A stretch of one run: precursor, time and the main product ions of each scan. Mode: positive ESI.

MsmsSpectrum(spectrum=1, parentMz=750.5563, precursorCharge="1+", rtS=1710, mz_array=np.array([319.1913, 352.1659, 382.1826, 390.2466, 430.1774, 462.2625, 478.4391, 519.7858, 529.0404, 562.3809, 614.3457, 618.2341, 620.6723, 654.8118, 663.4850, 665.3634, 690.3186, 691.4828, 692.4297, 714.4266, 715.4734, 721.6119, 723.8032, 731.7438, 732.5800, 733.6222, 745.3587, 750.5607]), intensity_array=np.array([7, 5, 5, 6, 5, 5, 5, 6, 6, 5, 6, 7, 6, 6, 8, 11, 14, 5, 7, 13, 10, 5, 12, 21, 48, 11, 8, 100]))

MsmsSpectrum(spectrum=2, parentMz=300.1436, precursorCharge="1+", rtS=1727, mz_array=np.array([98.0762, 114.1005, 126.1354, 137.0229, 168.1837, 184.9848, 195.0347, 197.9671, 211.0537, 223.1780, 227.2680, 236.1800, 240.1505, 241.1295, 259.0811, 262.1522, 272.0142, 272.9673, 282.1835, 283.1363, 283.7825]), intensity_array=np.array([3, 12, 9, 7, 7, 3, 7, 8, 9, 7, 9, 20, 45, 20, 10, 3, 5, 9, 73, 100, 25]))

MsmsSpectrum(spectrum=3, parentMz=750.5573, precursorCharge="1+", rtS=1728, mz_array=np.array([264.0751, 356.2300, 410.3231, 416.1946, 475.4492, 491.4452, 592.4547, 602.6854, 614.1940, 620.4012, 634.4828, 636.0863, 662.0945, 663.5146, 665.3729, 672.5366, 674.6432, 687.3003, 689.6428, 690.5135, 691.4763, 692.3900, 709.2387, 713.5823, 714.6447, 731.5549, 732.5218, 733.5784]), intensity_array=np.array([14, 12, 12, 11, 11, 12, 12, 20, 17, 22, 13, 11, 13, 14, 16, 14, 21, 12, 13, 43, 21, 23, 14, 11, 21, 22, 100, 29]))

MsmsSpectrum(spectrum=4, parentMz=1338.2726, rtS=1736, mz_array=np.array([680.5790, 795.8672, 811.8692, 833.2133, 1084.7349, 1169.1909, 1176.2008, 1192.1483, 1207.9373, 1214.4258, 1278.2068, 1291.3054, 1298.7761, 1309.0759, 1320.8833]), intensity_array=np.array([100, 6, 3, 5, 8, 6, 4, 5, 3, 9, 5, 4, 7, 7, 19]))

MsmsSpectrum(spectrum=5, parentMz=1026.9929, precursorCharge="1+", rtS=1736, mz_array=np.array([257.2714, 259.3010, 301.2964, 341.3311, 355.3104, 367.3105, 369.3402, 370.3479, 644.5875, 656.6728, 657.5806, 658.6249, 670.6212, 684.5410, 696.6650, 697.7089, 698.6445, 710.7426, 723.6933, 724.6830, 737.6429, 738.6682, 750.6606, 752.7435, 764.7123, 766.7737, 778.7479, 818.7258]), intensity_array=np.array([3, 3, 3, 3, 4, 6, 100, 7, 4, 19, 3, 45, 8, 3, 17, 12, 3, 9, 5, 8, 43, 25, 9, 3, 8, 3, 3, 6]))

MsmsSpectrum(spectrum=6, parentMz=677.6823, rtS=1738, mz_array=np.array([169.0098, 242.1324, 291.2009, 298.0939, 310.2023, 329.1088, 359.1966, 363.0739, 369.3399, 370.3636, 371.3151, 484.2517, 501.3297, 547.9585, 560.8586, 583.4814, 588.9941, 591.4044, 603.6693, 617.4323, 619.3413, 620.1608, 631.3493, 642.3660, 653.4344, 659.3965, 660.1329, 661.3558]), intensity_array=np.array([7, 19, 7, 11, 65, 7, 11, 8, 46, 100, 60, 10, 10, 8, 9, 16, 8, 8, 6, 21, 25, 7, 6, 14, 10, 66, 14, 89]))

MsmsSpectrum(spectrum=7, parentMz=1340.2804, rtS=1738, mz_array=np.array([680.6616, 681.6145, 682.6129, 857.6199, 865.8150, 911.9838, 924.7037, 994.0408, 1020.5031, 1037.8271, 1041.0453, 1087.6683, 1130.9683, 1166.1370, 1207.8043, 1280.0070, 1281.5199, 1286.7023, 1290.7225, 1294.8044, 1308.7190, 1309.8680, 1310.8838, 1320.8315, 1322.2548, 1323.0474, 1323.8938, 1330.6281]), intensity_array=np.array([73, 56, 14, 11, 24, 18, 15, 11, 19, 16, 16, 100, 13, 13, 14, 25, 19, 21, 18, 12, 51, 27, 33, 16, 80, 77, 23, 30]))

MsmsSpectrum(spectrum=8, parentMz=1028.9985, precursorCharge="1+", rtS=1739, mz_array=np.array([369.3171, 370.3707, 371.3145, 656.5867, 657.6042, 658.7163, 659.6760, 660.7159, 696.7980, 697.7731, 698.7175, 699.6933, 711.7124, 724.7971, 725.7521, 726.7746, 737.8020, 738.7405, 739.7756, 740.7617, 751.7963, 752.7560, 765.6937, 766.7309, 819.7344, 820.8336, 998.7307, 1010.8893]), intensity_array=np.array([96, 100, 45, 9, 21, 36, 51, 37, 8, 14, 18, 20, 12, 8, 24, 9, 13, 29, 71, 27, 15, 10, 9, 9, 8, 8, 50, 13]))

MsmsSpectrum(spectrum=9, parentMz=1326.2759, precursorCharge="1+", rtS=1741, mz_array=np.array([304.3593, 644.3621, 666.8221, 709.5896, 724.4772, 735.5073, 913.6970, 1022.0435, 1033.9893, 1063.8588, 1077.5670, 1082.4034, 1135.5868, 1195.6294, 1203.3059, 1238.1747, 1246.8931, 1252.4465, 1265.4958, 1268.0883, 1279.9218, 1285.2955, 1286.2378, 1287.1813, 1294.6368, 1295.9635, 1308.0330, 1309.8057]), intensity_array=np.array([11, 15, 14, 22, 25, 13, 14, 21, 11, 18, 13, 15, 25, 15, 14, 21, 14, 12, 33, 30, 18, 14, 11, 31, 12, 85, 100, 43]))

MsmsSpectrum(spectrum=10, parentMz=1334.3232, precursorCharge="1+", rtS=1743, mz_array=np.array([460.2010, 485.5066, 751.9563, 809.6591, 826.0674, 970.6520, 982.1345, 1090.0353, 1105.0605, 1108.3879, 1112.5481, 1160.1013, 1176.0078, 1190.1498, 1191.3182, 1204.0098, 1232.4318, 1246.0508, 1270.0734, 1274.2394, 1275.9033, 1280.7583, 1282.8904, 1289.9537, 1291.2363, 1306.1383, 1315.4148, 1317.2388]), intensity_array=np.array([11, 19, 14, 11, 11, 38, 11, 37, 40, 41, 14, 26, 32, 15, 53, 12, 19, 12, 34, 49, 34, 23, 16, 64, 42, 11, 100, 28]))

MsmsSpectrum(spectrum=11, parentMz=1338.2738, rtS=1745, mz_array=np.array([599.1576, 676.5742, 680.5002, 717.6801, 833.5413, 988.7608, 1077.9058, 1149.2699, 1164.4301, 1200.1331, 1214.2477, 1218.1467, 1252.5266, 1253.2188, 1264.5133, 1277.4357, 1278.3580, 1279.6003, 1280.9365, 1282.1598, 1282.8577, 1292.4058, 1296.6066, 1299.2377, 1302.1196, 1308.9054, 1320.1365, 1321.3186]), intensity_array=np.array([7, 18, 100, 12, 6, 6, 3, 8, 6, 10, 31, 5, 4, 3, 3, 11, 28, 9, 3, 16, 16, 11, 14, 7, 18, 4, 59, 20]))

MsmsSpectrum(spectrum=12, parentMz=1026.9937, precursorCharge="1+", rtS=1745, mz_array=np.array([243.2300, 367.3924, 369.3181, 370.3137, 644.7539, 656.6849, 657.9247, 658.7336, 669.6188, 670.6853, 696.0284, 696.6773, 697.7330, 698.8261, 710.7435, 723.6194, 724.7086, 737.7172, 738.7294, 750.7233, 764.7322, 778.7778, 818.7925, 832.7376, 966.8172, 967.4694, 1008.8943, 1009.8381]), intensity_array=np.array([4, 5, 100, 7, 7, 19, 7, 54, 5, 7, 4, 22, 15, 7, 8, 6, 7, 33, 23, 8, 6, 4, 10, 4, 4, 4, 13, 5]))

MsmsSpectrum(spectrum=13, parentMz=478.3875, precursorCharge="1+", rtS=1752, mz_array=np.array([241.2903, 297.2167, 337.2998, 343.1269, 347.2996, 349.1708, 357.2609, 365.2348, 377.2780, 390.3140, 391.3943, 393.1384, 404.4079, 405.2658, 415.2105, 417.4297, 418.2912, 419.2979, 420.2835, 421.2273, 422.2584, 436.3592, 442.2282, 443.3330, 460.2245, 461.2078, 462.3713, 478.3806]), intensity_array=np.array([10, 11, 7, 49, 13, 11, 18, 7, 6, 9, 11, 19, 11, 16, 9, 7, 34, 31, 20, 8, 7, 8, 12, 18, 100, 58, 11, 32]))

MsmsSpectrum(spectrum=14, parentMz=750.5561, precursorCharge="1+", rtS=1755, mz_array=np.array([183.0892, 329.0000, 343.1741, 414.2715, 431.2197, 488.7359, 503.4055, 534.2539, 563.8242, 589.3590, 614.0630, 662.5457, 663.4424, 665.2364, 675.3242, 678.2038, 688.5467, 689.7831, 690.4224, 691.4813, 692.3734, 702.3146, 714.5996, 715.3993, 723.5447, 731.9432, 732.5658, 733.4416]), intensity_array=np.array([12, 12, 10, 10, 17, 11, 10, 11, 12, 14, 24, 13, 37, 25, 19, 10, 19, 21, 28, 24, 33, 11, 21, 11, 11, 42, 100, 46]))

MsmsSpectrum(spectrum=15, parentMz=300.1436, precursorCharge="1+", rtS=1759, mz_array=np.array([107.0037, 122.0869, 138.1784, 150.1397, 166.0951, 168.9258, 186.0927, 197.1999, 199.0344, 199.8243, 218.1325, 227.1833, 239.8929, 241.9530, 243.2206, 245.1699, 264.8612, 265.8430, 268.3095, 282.3388, 283.1928]), intensity_array=np.array([10, 36, 16, 52, 8, 23, 15, 6, 11, 24, 9, 19, 64, 14, 20, 44, 69, 6, 36, 57, 100]))

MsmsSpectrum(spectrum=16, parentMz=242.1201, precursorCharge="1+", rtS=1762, mz_array=np.array([98.1129, 106.0467, 110.1116, 122.1405, 123.1086, 124.0755, 128.1252, 138.0477, 142.0920, 144.0008, 167.8723, 169.0494, 170.0532, 172.1377, 182.0741, 183.0566, 184.1236, 185.1880, 195.0146, 196.2520, 199.1678, 200.0969, 201.0425, 206.0494, 210.1571, 214.1617, 224.1010, 225.1382]), intensity_array=np.array([11, 3, 3, 3, 5, 4, 3, 5, 7, 5, 12, 31, 4, 3, 96, 17, 7, 3, 5, 21, 4, 23, 3, 8, 3, 5, 100, 31]))

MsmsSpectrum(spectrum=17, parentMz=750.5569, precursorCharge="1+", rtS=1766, mz_array=np.array([534.1815, 564.5671, 614.3270, 615.2850, 618.6783, 620.5212, 629.3784, 632.1829, 634.4233, 636.2522, 655.7548, 661.9560, 662.6871, 663.4799, 664.4802, 665.3124, 676.4214, 687.4457, 688.5827, 690.2426, 690.9850, 692.4059, 709.0295, 714.7934, 715.4949, 731.6133, 732.6060, 733.4485]), intensity_array=np.array([13, 15, 23, 13, 14, 29, 13, 15, 17, 18, 14, 15, 27, 50, 27, 36, 14, 13, 14, 23, 17, 48, 13, 17, 20, 17, 100, 47]))

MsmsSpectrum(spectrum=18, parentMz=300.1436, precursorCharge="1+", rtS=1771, mz_array=np.array([84.0280, 98.8697, 110.9898, 114.1425, 136.1270, 137.0574, 170.0150, 212.1033, 215.1285, 216.8612, 225.1024, 225.9411, 236.1871, 238.2842, 239.9655, 241.0376, 242.2799, 245.0357, 254.2236, 256.2484, 265.2082, 282.2402]), intensity_array=np.array([11, 8, 9, 37, 21, 28, 61, 12, 24, 14, 16, 12, 39, 84, 71, 54, 21, 78, 24, 7, 77, 100]))

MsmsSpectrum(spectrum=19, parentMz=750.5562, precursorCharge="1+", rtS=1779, mz_array=np.array([209.0711, 506.4838, 548.2222, 576.5722, 591.8251, 603.9863, 614.4709, 615.2479, 620.2565, 626.5723, 634.5959, 663.4550, 664.7116, 665.4775, 676.6087, 689.8777, 690.5842, 691.5791, 692.4998, 693.5886, 704.5040, 706.5919, 714.5994, 715.5416, 732.4643, 733.4166, 741.2806, 750.5665]), intensity_array=np.array([7, 8, 9, 6, 5, 6, 6, 10, 7, 6, 6, 13, 7, 24, 12, 12, 23, 8, 16, 7, 6, 6, 9, 11, 39, 34, 6, 100]))

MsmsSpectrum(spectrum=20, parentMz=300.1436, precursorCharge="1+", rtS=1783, mz_array=np.array([73.0833, 114.0472, 137.1168, 152.0636, 161.0271, 164.0124, 164.9846, 167.1941, 186.9718, 192.1627, 194.2484, 201.2217, 212.0876, 214.8593, 226.2204, 240.2089, 242.1169, 245.1140, 255.1926, 259.0501, 282.1706, 283.3260]), intensity_array=np.array([24, 29, 7, 17, 9, 24, 13, 15, 28, 46, 27, 15, 11, 8, 41, 14, 49, 37, 7, 24, 71, 100]))

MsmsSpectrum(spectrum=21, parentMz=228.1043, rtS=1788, mz_array=np.array([74.0745, 96.0620, 105.0000, 109.0968, 122.0649, 125.0609, 126.0511, 134.0350, 140.0549, 145.9241, 151.8342, 156.1075, 167.8749, 169.1926, 170.1340, 171.1520, 175.1710, 182.1797, 186.1211, 187.0461, 192.2223, 193.1514, 200.2436, 210.2475, 211.1613]), intensity_array=np.array([4, 3, 4, 16, 2, 4, 10, 2, 8, 7, 6, 6, 32, 18, 22, 7, 11, 28, 32, 14, 42, 30, 13, 98, 100]))

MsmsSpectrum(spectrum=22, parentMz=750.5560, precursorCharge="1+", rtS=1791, mz_array=np.array([313.1091, 414.2638, 430.0284, 479.3109, 532.1799, 537.8797, 572.7823, 614.1982, 615.0609, 634.3853, 647.5948, 653.5505, 662.3661, 663.4578, 665.2795, 672.7560, 676.5158, 690.5036, 691.5153, 692.3292, 704.6750, 714.6146, 715.6210, 731.8021, 732.6357, 733.5635, 741.8100, 750.5504]), intensity_array=np.array([7, 7, 7, 7, 6, 6, 5, 18, 20, 8, 7, 6, 7, 10, 13, 6, 5, 44, 10, 30, 6, 14, 13, 16, 37, 21, 12, 100]))

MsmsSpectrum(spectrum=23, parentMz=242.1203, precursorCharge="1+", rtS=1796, mz_array=np.array([98.0899, 98.9971, 119.0288, 121.0816, 125.0634, 127.9754, 137.0860, 139.1255, 143.0790, 154.0768, 156.0213, 166.0860, 169.0110, 182.0064, 183.1235, 184.0812, 185.1218, 195.8683, 197.1115, 199.2536, 200.0684, 205.1093, 210.1821, 212.7506, 214.1616, 223.1096, 224.1454, 225.1411]), intensity_array=np.array([18, 6, 4, 7, 4, 4, 4, 6, 5, 9, 4, 5, 44, 100, 25, 13, 8, 15, 7, 15, 28, 7, 4, 5, 14, 19, 98, 75]))

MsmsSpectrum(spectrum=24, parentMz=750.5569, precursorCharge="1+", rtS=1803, mz_array=np.array([414.1537, 436.2956, 560.2745, 565.4639, 576.4771, 592.5637, 614.2177, 615.0463, 617.9973, 620.4813, 636.6933, 662.5350, 663.4498, 665.0392, 674.5246, 687.2984, 688.4484, 689.6348, 690.5257, 691.2866, 692.3420, 697.3297, 706.7272, 714.4686, 731.8771, 732.7017, 733.4656, 741.7089]), intensity_array=np.array([22, 27, 20, 21, 21, 25, 56, 42, 34, 25, 25, 37, 43, 97, 23, 19, 18, 21, 100, 37, 58, 20, 34, 29, 33, 82, 49, 17]))

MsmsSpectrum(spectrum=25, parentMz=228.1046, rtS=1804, mz_array=np.array([97.0348, 100.0283, 110.0985, 123.0847, 124.0462, 126.0775, 127.1701, 130.0554, 134.0648, 139.0186, 140.0847, 150.0339, 151.1391, 154.1204, 166.1498, 168.0140, 170.0877, 171.0057, 182.0204, 185.0359, 186.0822, 186.9804, 191.1902, 193.2168, 200.1385, 210.1216, 211.1637, 225.1494]), intensity_array=np.array([5, 5, 10, 3, 3, 3, 4, 2, 4, 8, 2, 6, 10, 4, 3, 27, 35, 6, 22, 8, 8, 21, 4, 64, 9, 98, 100, 2]))

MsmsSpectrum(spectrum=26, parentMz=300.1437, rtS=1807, mz_array=np.array([82.9648, 97.0392, 114.0239, 153.0744, 200.2131, 202.0150, 210.1503, 234.0952, 240.3008, 243.1867, 245.1799, 257.2511, 258.2038, 282.1072, 283.2144]), intensity_array=np.array([22, 6, 6, 6, 14, 14, 4, 13, 16, 43, 55, 6, 3, 100, 44]))

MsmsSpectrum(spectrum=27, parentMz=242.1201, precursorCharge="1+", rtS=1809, mz_array=np.array([73.9991, 80.9780, 98.1373, 106.0137, 109.1461, 110.9922, 125.0497, 127.1596, 136.0189, 139.0023, 140.1043, 151.1883, 154.0138, 164.1912, 169.0449, 171.2072, 172.1369, 181.9539, 183.0118, 183.9556, 196.0970, 197.8867, 199.1031, 200.0746, 206.1573, 213.9734, 224.2251, 225.2146]), intensity_array=np.array([4, 3, 10, 3, 4, 5, 5, 3, 4, 10, 4, 3, 3, 7, 17, 3, 4, 100, 16, 14, 12, 3, 10, 21, 8, 11, 66, 24]))

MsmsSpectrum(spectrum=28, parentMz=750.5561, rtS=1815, mz_array=np.array([207.0532, 325.1850, 420.2537, 480.3324, 507.3430, 603.3426, 613.4341, 614.2934, 614.9764, 636.4993, 663.4546, 664.8993, 665.7148, 668.2037, 676.4489, 677.4500, 688.3245, 689.6389, 690.4445, 692.2007, 704.3638, 706.4161, 712.6420, 715.5380, 729.9426, 731.5521, 732.4005, 733.3299]), intensity_array=np.array([10, 17, 16, 10, 12, 16, 16, 30, 13, 10, 23, 15, 25, 11, 14, 10, 10, 14, 26, 54, 15, 15, 10, 10, 10, 10, 100, 49]))

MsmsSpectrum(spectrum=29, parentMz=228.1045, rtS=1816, mz_array=np.array([83.0927, 95.0583, 108.9826, 112.0965, 123.0473, 127.0485, 140.1361, 140.9402, 151.1880, 152.0824, 153.1909, 155.1879, 155.9368, 166.1558, 167.8714, 168.9990, 170.1493, 172.2173, 182.2231, 184.9744, 187.0805, 192.0842, 193.1555, 199.0933, 199.9894, 205.0798, 210.2067, 211.1942]), intensity_array=np.array([7, 6, 5, 8, 5, 8, 9, 4, 12, 5, 7, 15, 4, 9, 48, 61, 45, 7, 20, 4, 24, 30, 40, 11, 7, 4, 100, 49]))

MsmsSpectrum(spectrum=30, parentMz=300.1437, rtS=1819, mz_array=np.array([97.0140, 98.1296, 114.0894, 163.1860, 208.1521, 210.8893, 226.2469, 229.9668, 239.9870, 244.0693, 245.0989, 254.2701, 269.2975, 274.1111, 282.1774, 283.3215]), intensity_array=np.array([47, 24, 34, 22, 14, 7, 50, 55, 99, 54, 4, 93, 18, 16, 18, 100]))

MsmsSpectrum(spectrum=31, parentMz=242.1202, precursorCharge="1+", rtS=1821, mz_array=np.array([80.9039, 93.0533, 98.0050, 123.1595, 127.9893, 129.9474, 139.0207, 157.0482, 159.0769, 163.8398, 168.9760, 171.1152, 180.9780, 182.0302, 183.0777, 184.1277, 186.0868, 191.1435, 195.1539, 195.9791, 197.0777, 198.0638, 199.0387, 200.1272, 220.0973, 224.2686, 225.1676, 226.0529]), intensity_array=np.array([6, 3, 15, 8, 5, 3, 2, 5, 3, 9, 22, 3, 5, 100, 19, 19, 9, 3, 5, 9, 6, 5, 8, 14, 3, 47, 54, 4]))

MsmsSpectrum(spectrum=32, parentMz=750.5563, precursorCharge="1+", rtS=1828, mz_array=np.array([253.1107, 363.1036, 405.2627, 418.2738, 494.2296, 565.2286, 614.1516, 615.0262, 617.8883, 633.3842, 634.4596, 636.1969, 646.7810, 662.4451, 663.5242, 665.0810, 687.0909, 690.0260, 690.7817, 692.4336, 705.8114, 706.7083, 714.4645, 715.5573, 721.6583, 731.5222, 732.5018, 733.5059]), intensity_array=np.array([11, 12, 13, 12, 12, 13, 51, 22, 12, 11, 13, 16, 17, 12, 45, 53, 17, 56, 31, 58, 13, 11, 33, 34, 19, 33, 100, 44]))

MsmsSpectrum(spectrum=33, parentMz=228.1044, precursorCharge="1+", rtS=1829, mz_array=np.array([92.9591, 95.0132, 99.0856, 103.1049, 105.0309, 136.9626, 152.1464, 156.1058, 166.1811, 168.0554, 169.1514, 170.0411, 170.9459, 175.1791, 182.1119, 182.9818, 184.1658, 185.1241, 186.0513, 187.0497, 192.1956, 193.0803, 194.0417, 198.1182, 200.1257, 204.9157, 210.1186, 211.0752]), intensity_array=np.array([7, 4, 3, 5, 5, 5, 5, 14, 9, 34, 31, 40, 9, 12, 17, 4, 5, 17, 18, 21, 38, 47, 3, 6, 4, 8, 73, 100]))

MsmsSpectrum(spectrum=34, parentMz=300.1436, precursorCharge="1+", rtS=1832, mz_array=np.array([105.9631, 136.9998, 140.1022, 153.0744, 167.0565, 176.1356, 193.0925, 197.0521, 204.9987, 212.0168, 221.1322, 238.0957, 240.2069, 241.0520, 242.1887, 255.2425, 265.1763, 268.0643, 282.2143]), intensity_array=np.array([15, 18, 7, 15, 18, 29, 36, 15, 7, 18, 23, 7, 23, 56, 20, 24, 13, 28, 100]))

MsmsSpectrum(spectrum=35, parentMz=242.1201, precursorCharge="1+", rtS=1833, mz_array=np.array([98.0990, 108.0985, 114.0518, 122.1278, 128.1409, 136.1026, 143.0709, 148.1568, 150.0368, 163.2095, 164.1545, 167.0828, 169.0413, 179.0157, 182.0677, 183.0363, 183.9965, 185.0521, 189.0707, 196.1966, 197.2176, 198.1705, 199.1444, 200.0068, 206.1839, 214.2438, 224.0977, 225.1891]), intensity_array=np.array([11, 3, 4, 6, 4, 3, 2, 3, 3, 2, 6, 4, 24, 11, 100, 29, 18, 3, 3, 20, 7, 8, 5, 20, 6, 5, 79, 23]))

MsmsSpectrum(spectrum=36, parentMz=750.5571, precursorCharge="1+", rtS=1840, mz_array=np.array([293.3067, 335.3173, 438.1803, 460.4948, 471.2975, 494.3671, 558.3527, 614.1503, 620.3665, 662.4625, 663.5867, 665.4310, 673.5922, 676.4150, 687.3240, 689.5486, 690.5771, 691.4178, 692.4083, 693.6792, 708.2229, 714.5997, 715.5364, 718.3730, 731.5774, 732.6968, 733.6489, 741.3739]), intensity_array=np.array([17, 10, 10, 10, 9, 9, 10, 36, 14, 11, 21, 59, 9, 11, 12, 14, 26, 11, 49, 18, 9, 25, 34, 10, 39, 100, 21, 13]))

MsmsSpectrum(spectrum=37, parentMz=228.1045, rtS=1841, mz_array=np.array([109.1474, 110.0612, 111.0708, 112.0826, 113.1064, 114.0493, 125.1329, 130.0333, 130.9768, 137.9254, 139.1526, 146.0466, 150.1843, 168.0472, 169.0857, 170.0811, 175.1943, 183.8628, 184.9866, 186.1441, 187.0347, 191.0634, 192.2130, 193.1953, 194.1633, 200.2563, 210.0229, 211.1917]), intensity_array=np.array([6, 16, 7, 4, 9, 6, 4, 8, 4, 4, 9, 6, 6, 46, 24, 61, 25, 7, 6, 18, 28, 3, 70, 57, 6, 11, 100, 81]))

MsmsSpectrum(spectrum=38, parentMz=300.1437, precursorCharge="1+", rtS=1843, mz_array=np.array([93.0194, 99.1068, 123.0885, 127.0085, 140.0633, 160.1005, 176.1570, 181.0841, 185.0661, 198.1084, 209.0936, 240.1989, 241.1757, 242.1034, 245.0928, 258.9120, 264.2217, 266.1428, 270.0238, 282.2203, 283.1137, 300.1479]), intensity_array=np.array([11, 3, 7, 3, 3, 3, 5, 5, 10, 6, 3, 11, 5, 20, 13, 12, 18, 8, 7, 48, 8, 100]))

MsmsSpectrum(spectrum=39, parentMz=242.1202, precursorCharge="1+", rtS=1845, mz_array=np.array([96.0214, 97.0694, 98.0741, 103.1007, 109.0030, 122.9343, 127.1252, 138.1148, 139.1281, 142.0086, 153.0073, 154.1496, 160.9285, 168.9521, 170.0397, 182.0072, 182.9827, 184.1525, 195.1065, 196.0558, 197.1166, 199.0255, 200.1138, 205.1791, 206.0585, 212.2655, 224.1969, 225.1357]), intensity_array=np.array([6, 4, 9, 4, 3, 3, 3, 3, 2, 11, 4, 2, 3, 22, 3, 100, 21, 8, 12, 19, 5, 3, 22, 3, 6, 4, 37, 17]))

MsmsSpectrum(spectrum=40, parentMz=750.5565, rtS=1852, mz_array=np.array([357.2467, 467.2823, 491.7903, 508.3676, 538.2236, 542.3882, 556.0587, 571.6435, 576.3841, 614.0756, 615.1042, 619.5768, 620.3428, 624.8347, 634.3735, 656.3242, 663.5333, 665.2876, 674.3616, 687.7194, 690.4731, 692.0941, 692.9916, 704.4749, 709.2402, 714.5320, 732.3965, 733.4023]), intensity_array=np.array([9, 10, 12, 11, 9, 8, 7, 8, 9, 20, 15, 8, 16, 7, 14, 8, 22, 19, 7, 9, 70, 43, 15, 17, 8, 12, 100, 21]))

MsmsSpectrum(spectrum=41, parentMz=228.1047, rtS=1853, mz_array=np.array([74.1007, 109.0795, 112.8788, 117.0858, 122.0305, 123.1308, 128.1035, 138.0860, 140.1193, 142.0277, 150.0871, 152.0856, 154.0547, 166.9523, 167.9988, 169.1007, 170.1214, 171.0276, 175.0624, 182.0052, 184.0042, 187.0627, 192.2472, 193.2273, 200.1772, 210.0887, 211.1972, 226.1306]), intensity_array=np.array([4, 10, 4, 3, 8, 11, 11, 5, 4, 3, 14, 4, 6, 11, 68, 22, 46, 6, 11, 23, 11, 39, 32, 35, 3, 89, 100, 4]))

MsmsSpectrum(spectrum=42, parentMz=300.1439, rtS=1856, mz_array=np.array([94.9691, 111.0485, 114.0591, 122.9452, 123.9662, 127.0194, 161.2029, 166.0235, 168.0873, 169.1042, 170.1548, 182.0898, 186.1047, 199.2365, 205.1001, 206.0546, 213.7494, 240.1320, 241.0802, 245.2196, 252.2747, 256.1232, 258.1866, 258.9617, 265.2511, 266.3010, 282.2344, 283.1801]), intensity_array=np.array([8, 47, 43, 20, 22, 25, 4, 8, 10, 13, 15, 67, 23, 7, 29, 5, 30, 36, 41, 23, 14, 20, 15, 7, 17, 16, 100, 98]))

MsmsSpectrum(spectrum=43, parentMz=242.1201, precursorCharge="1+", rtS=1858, mz_array=np.array([84.0397, 86.0189, 88.1235, 98.0607, 105.9788, 123.1405, 135.0854, 138.1186, 143.0711, 158.8538, 160.0881, 169.0081, 181.9897, 183.0494, 184.0385, 184.8761, 194.1628, 195.8780, 197.1754, 199.9707, 200.9605, 206.2023, 207.1935, 213.1663, 223.1538, 224.1658, 225.1230]), intensity_array=np.array([2, 3, 5, 6, 4, 3, 2, 5, 3, 4, 4, 23, 100, 13, 14, 3, 3, 14, 3, 19, 6, 7, 4, 3, 15, 65, 19]))

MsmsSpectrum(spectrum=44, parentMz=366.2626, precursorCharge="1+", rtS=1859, mz_array=np.array([123.0810, 166.8298, 180.9946, 284.2936, 308.1487, 348.2180, 348.3277, 349.3076]), intensity_array=np.array([69, 32, 36, 38, 34, 100, 44, 51]))

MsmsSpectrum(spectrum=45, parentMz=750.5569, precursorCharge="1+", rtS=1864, mz_array=np.array([387.0422, 416.2034, 450.3578, 538.3599, 553.2122, 562.2899, 564.2980, 601.4547, 614.2030, 615.1068, 620.4106, 647.9324, 663.3330, 664.7224, 665.4929, 666.1094, 668.3870, 672.3352, 690.3393, 691.2737, 692.2181, 707.9940, 714.4741, 715.4137, 716.5046, 731.4659, 732.5239, 733.5289]), intensity_array=np.array([11, 14, 13, 11, 13, 11, 12, 11, 39, 18, 40, 11, 45, 28, 27, 12, 16, 14, 50, 28, 34, 10, 16, 17, 11, 27, 100, 33]))

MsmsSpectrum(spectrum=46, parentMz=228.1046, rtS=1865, mz_array=np.array([98.1064, 102.0569, 109.1195, 110.1426, 126.1203, 127.9663, 131.0509, 133.0921, 152.0830, 156.1396, 168.1381, 169.1572, 170.0473, 175.1771, 181.1270, 182.1341, 183.1533, 185.1937, 186.0916, 187.0237, 192.1485, 193.1694, 194.1677, 200.1331, 209.2584, 210.1760, 211.2332, 214.8713]), intensity_array=np.array([6, 6, 4, 9, 3, 5, 7, 4, 8, 17, 35, 26, 18, 16, 4, 32, 9, 11, 24, 23, 38, 35, 4, 11, 4, 85, 100, 6]))

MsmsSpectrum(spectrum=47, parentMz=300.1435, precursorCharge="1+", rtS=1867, mz_array=np.array([83.0055, 98.1163, 114.1486, 158.1362, 168.0320, 186.0288, 205.1759, 240.0981, 242.0576, 245.0501, 282.1940, 283.0237]), intensity_array=np.array([3, 5, 13, 3, 8, 3, 10, 11, 9, 12, 100, 20]))

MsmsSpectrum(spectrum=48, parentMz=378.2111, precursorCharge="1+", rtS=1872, mz_array=np.array([99.0751, 107.9669, 121.0882, 123.0795, 126.0574, 149.1323, 158.9639, 236.0676, 236.1603, 242.0302, 254.0741, 261.0434, 262.0473, 275.7062, 275.7925, 279.0528, 280.0573, 287.8920, 318.1451, 318.2394, 319.1658, 360.1129, 360.2491]), intensity_array=np.array([11, 18, 11, 25, 12, 11, 18, 32, 12, 19, 13, 43, 100, 11, 11, 38, 88, 11, 14, 12, 13, 22, 27]))

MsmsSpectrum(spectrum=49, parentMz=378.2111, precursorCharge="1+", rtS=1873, mz_array=np.array([97.0827, 99.0678, 111.0373, 115.0609, 123.1002, 141.1441, 155.1249, 168.0766, 241.9926, 246.1905, 248.1631, 262.1229, 290.2961, 293.1802, 297.2310, 300.2516, 317.2083, 318.1715, 319.2617, 320.1566, 321.3263, 334.3618, 336.1941, 342.1832, 343.3477, 360.2845, 361.2144, 363.2997]), intensity_array=np.array([11, 14, 17, 21, 11, 8, 13, 13, 12, 9, 12, 10, 14, 14, 9, 8, 7, 38, 20, 17, 14, 12, 8, 7, 12, 100, 49, 13]))

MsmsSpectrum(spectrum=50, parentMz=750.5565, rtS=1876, mz_array=np.array([421.0417, 465.1663, 472.1860, 562.2260, 588.4330, 597.4763, 614.0516, 615.0193, 633.3845, 645.9276, 662.7495, 663.4024, 665.0301, 665.9824, 668.3179, 671.9922, 676.4767, 687.2578, 688.7470, 690.4491, 691.0933, 692.4291, 704.5807, 714.6732, 720.3664, 731.9351, 732.6572, 733.5139]), intensity_array=np.array([13, 13, 14, 16, 17, 15, 90, 30, 18, 16, 15, 34, 67, 16, 13, 14, 20, 35, 13, 53, 20, 74, 14, 14, 16, 59, 100, 22]))

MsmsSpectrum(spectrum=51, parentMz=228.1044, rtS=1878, mz_array=np.array([57.0258, 97.0565, 99.9921, 109.0948, 112.1287, 114.1224, 129.0228, 134.0858, 138.0224, 139.9295, 143.0589, 150.1610, 150.8971, 151.9808, 155.1268, 156.0457, 168.0774, 169.0632, 170.0424, 175.0190, 182.0622, 185.9709, 186.9725, 192.1105, 193.1025, 210.1874, 211.2188, 213.0836]), intensity_array=np.array([4, 4, 5, 5, 17, 12, 6, 12, 7, 25, 5, 7, 4, 7, 8, 17, 67, 49, 60, 18, 42, 32, 23, 65, 53, 100, 99, 5]))

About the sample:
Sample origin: Homo sapiens
Acquired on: LTQ Velos ETD
Method: lipidomics LC-MS/MS positive mode
Material: cerebrospinal fluid
Clinical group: undiagnosed disease patient or family member
Dataset: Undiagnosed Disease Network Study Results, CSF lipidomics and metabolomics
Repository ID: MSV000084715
